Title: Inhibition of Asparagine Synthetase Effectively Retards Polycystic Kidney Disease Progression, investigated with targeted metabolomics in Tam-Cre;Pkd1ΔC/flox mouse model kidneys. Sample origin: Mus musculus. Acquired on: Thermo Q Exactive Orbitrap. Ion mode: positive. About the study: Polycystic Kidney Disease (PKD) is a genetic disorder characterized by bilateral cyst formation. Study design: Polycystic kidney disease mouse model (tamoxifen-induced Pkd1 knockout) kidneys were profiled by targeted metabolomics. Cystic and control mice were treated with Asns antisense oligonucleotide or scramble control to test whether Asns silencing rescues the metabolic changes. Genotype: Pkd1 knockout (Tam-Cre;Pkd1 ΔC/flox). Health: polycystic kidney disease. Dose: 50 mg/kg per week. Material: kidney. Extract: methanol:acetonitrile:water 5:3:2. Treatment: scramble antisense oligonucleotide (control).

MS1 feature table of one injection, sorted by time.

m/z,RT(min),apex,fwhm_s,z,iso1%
74.032,0.60,6.6e5,2,-,-
94.547,0.60,5.1e5,2,-,-
100.025,0.60,2.8e5,3,-,-
74.033,0.60,2.7e5,2,-,-
89.545,0.60,2.6e5,2,-,-
82.014,0.60,2.0e5,2,-,-
129.139,0.60,1.8e5,2,-,-
109.579,0.60,1.4e5,1,-,-
342.139,0.60,1.4e5,1,-,-
124.041,0.60,1.3e5,2,-,-
314.606,0.60,1.3e5,1,-,-
103.552,0.60,1.1e5,2,-,-
103.055,0.60,1.1e5,2,-,-
97.552,0.60,1.0e5,2,-,-
286.069,0.60,9.9e4,1,-,-
129.576,0.60,9.5e4,1,-,-
97.053,0.60,9.0e4,2,-,-
204.134,0.60,8.0e4,1,-,-
242.623,0.60,7.5e4,2,-,-
138.108,0.60,7.4e4,1,-,-
204.585,0.60,7.4e4,1,-,-
218.150,0.60,6.7e4,1,-,-
114.061,0.60,1.3e6,1,-,-
212.103,0.60,1.3e6,2,1,8
90.526,0.60,1.2e6,26,-,-
110.009,0.60,9.9e5,2,1,12
309.166,0.60,9.9e5,1,1,14
95.044,0.60,9.7e5,2,-,-
123.594,0.60,9.1e5,2,-,-
298.097,0.60,7.3e5,1,1,12
130.086,0.60,6.5e5,1,-,-
152.036,0.60,5.6e5,2,1,10
227.114,0.60,3.7e5,2,-,-
84.081,0.60,3.5e5,2,-,-
91.543,0.60,3.3e5,2,-,-
325.089,0.60,3.3e5,1,-,-
163.084,0.60,3.0e5,1,-,-
133.097,0.60,2.8e5,1,-,-
198.087,0.60,2.7e5,1,-,-
202.629,0.60,2.5e5,1,-,-
129.020,0.60,2.3e5,2,-,-
243.604,0.60,2.3e5,1,-,-
169.046,0.60,2.2e5,2,-,-
325.161,0.60,2.1e5,1,-,-
141.051,0.60,2.0e5,2,-,-
72.028,0.60,2.0e5,2,-,-
92.040,0.60,1.9e5,2,-,-
158.003,0.60,1.8e5,2,-,-
229.155,0.60,1.8e5,2,-,-
163.108,0.60,1.7e5,1,-,-
71.529,0.60,1.6e5,2,-,-
200.076,0.60,1.4e5,1,-,-
114.562,0.60,1.3e5,1,-,-
244.947,0.60,1.1e5,2,-,-
168.051,0.60,9.6e4,2,-,-
71.531,0.60,7.7e4,1,-,-
115.087,0.60,7.5e4,1,-,-
170.092,0.61,7.1e5,3,1,9
241.129,0.61,5.4e5,2,1,11
126.103,0.61,5.4e5,2,1,8
242.000,0.61,3.4e5,2,1,24
265.016,0.61,2.9e5,1,-,-
203.223,0.61,2.0e5,2,-,-
627.201,0.61,1.9e5,1,-,-
121.570,0.61,1.8e5,2,-,-
174.118,0.61,1.7e5,2,-,-
116.071,0.61,1.7e5,2,-,-
72.081,0.61,1.6e5,2,-,-
206.097,0.61,1.5e5,1,-,-
110.071,0.61,1.3e5,2,-,-
161.128,0.61,1.3e5,3,-,-
255.939,0.61,1.0e5,2,-,-
272.944,0.62,1.2e6,1,1,11
204.957,0.62,8.2e5,1,-,-
106.951,0.62,7.7e5,1,-,-
340.932,0.62,6.2e5,1,-,-
408.919,0.62,6.0e5,1,-,-
288.918,0.62,5.4e5,1,-,-
476.907,0.62,3.9e5,1,-,-
424.893,0.62,3.8e5,1,-,-
356.905,0.62,3.4e5,1,-,-
169.095,0.62,3.3e5,2,-,-
544.894,0.62,3.1e5,1,-,-
492.881,0.62,2.9e5,1,-,-
612.882,0.62,2.6e5,1,-,-
680.869,0.62,2.1e5,1,-,-
696.843,0.62,1.6e5,1,-,-
304.894,0.62,1.5e5,2,-,-
508.856,0.62,1.5e5,1,-,-
440.868,0.62,1.5e5,2,-,-
372.881,0.62,1.2e5,2,-,-
206.954,0.62,1.1e5,1,-,-
290.916,0.62,1.1e5,1,-,-
220.935,0.62,1.0e5,1,-,-
124.096,0.62,7.4e4,2,-,-
285.093,0.62,6.7e4,1,-,-
355.155,0.62,1.4e6,2,1,12
191.077,0.62,4.9e5,2,-,-
178.059,0.62,3.3e5,2,-,-
298.187,0.62,3.2e5,3,-,-
560.868,0.62,2.1e5,2,-,-
628.856,0.62,2.0e5,1,-,-
176.122,0.62,1.6e5,4,-,-
263.111,0.62,1.3e5,2,-,-
576.843,0.62,1.3e5,1,-,-
712.818,0.62,1.1e5,1,-,-
780.805,0.62,9.7e4,1,-,-
268.028,0.62,9.3e4,2,-,-
193.131,0.62,9.2e4,2,-,-
174.160,0.62,9.2e4,1,-,-
140.068,0.62,8.3e4,2,-,-
246.181,0.62,3.6e5,2,-,-
200.041,0.62,2.8e5,2,-,-
676.857,0.62,2.4e5,1,-,-
158.165,0.62,1.9e5,2,-,-
744.844,0.62,1.9e5,1,-,-
365.193,0.62,1.8e5,2,-,-
761.319,0.62,1.6e5,1,2,141
608.870,0.62,1.4e5,1,-,-
135.003,0.62,1.4e5,2,-,-
964.781,0.62,1.3e5,1,-,-
122.058,0.62,1.1e5,2,-,-
157.170,0.62,1.0e5,2,-,-
812.832,0.62,9.4e4,1,-,-
275.208,0.62,8.8e4,2,-,-
270.978,0.62,8.5e4,1,-,-
660.804,0.62,7.6e4,1,-,-
634.876,0.63,1.7e6,2,1,9
786.825,0.63,1.5e6,2,1,17
702.864,0.63,1.2e6,2,1,13
854.812,0.63,1.2e6,2,1,14
770.851,0.63,7.6e5,2,1,12
692.831,0.63,7.2e5,2,1,33
726.825,0.63,6.6e5,2,1,32
922.800,0.63,6.1e5,2,1,23
658.837,0.63,5.6e5,2,1,30
760.818,0.63,5.6e5,2,1,39
838.838,0.63,5.6e5,2,-,-
684.844,0.63,5.0e5,2,-,-
878.773,0.63,4.2e5,1,1,57
828.806,0.63,4.1e5,1,1,30
752.831,0.63,4.1e5,2,1,29
862.799,0.63,4.0e5,2,-,-
904.780,0.63,3.9e5,1,1,35
205.155,0.63,3.7e5,2,-,-
920.754,0.63,3.4e5,1,-,-
906.826,0.63,2.9e5,2,-,-
624.843,0.63,2.8e5,2,-,-
820.818,0.63,2.7e5,1,-,-
896.793,0.63,2.5e5,1,-,-
642.863,0.63,2.4e5,1,-,-
616.856,0.63,2.4e5,2,-,-
710.850,0.63,2.2e5,2,-,-
309.125,0.63,2.2e5,2,-,-
667.325,0.63,2.0e5,1,-,-
207.051,0.63,1.9e5,2,-,-
693.333,0.63,1.9e5,1,2,126
777.293,0.63,1.8e5,1,-,-
803.301,0.63,1.7e5,1,-,-
778.838,0.63,1.7e5,1,-,-
216.015,0.63,1.7e5,2,-,-
701.320,0.63,1.6e5,1,-,-
685.345,0.63,1.5e5,1,-,-
72.317,0.63,1.5e5,1,-,-
769.307,0.63,1.5e5,1,-,-
845.281,0.63,1.5e5,1,2,148
972.767,0.63,1.4e5,1,-,-
719.339,0.63,1.3e5,1,-,-
888.806,0.63,1.3e5,1,-,-
913.268,0.63,1.2e5,1,2,138
268.163,0.63,8.4e4,1,-,-
818.773,0.63,1.3e6,2,1,30
870.786,0.63,1.2e6,2,1,26
886.760,0.63,1.1e6,1,1,30
700.818,0.63,8.9e5,1,1,33
708.805,0.63,7.5e5,1,1,50
742.798,0.63,7.4e5,1,1,48
938.774,0.63,7.1e5,2,1,23
776.792,0.63,7.1e5,1,1,44
716.792,0.63,6.8e5,1,1,43
768.805,0.63,6.4e5,2,1,41
674.811,0.63,6.2e5,1,1,45
954.748,0.63,6.1e5,1,-,-
902.734,0.63,5.9e5,1,1,32
784.779,0.63,5.7e5,1,1,51
810.786,0.63,5.6e5,1,1,48
836.792,0.63,5.0e5,1,1,42
794.812,0.63,4.8e5,2,1,39
852.767,0.63,4.7e5,1,1,52
844.780,0.63,4.6e5,1,1,47
792.766,0.63,3.8e5,1,-,-
632.830,0.63,3.6e5,1,-,-
640.817,0.63,3.6e5,1,1,47
860.754,0.63,3.3e5,1,-,-
912.767,0.63,3.2e5,1,1,53
894.748,0.63,3.1e5,1,1,81
648.804,0.63,2.9e5,1,1,49
946.761,0.63,2.6e5,1,1,60
219.083,0.63,2.5e5,2,-,-
176.936,0.63,2.4e5,2,-,-
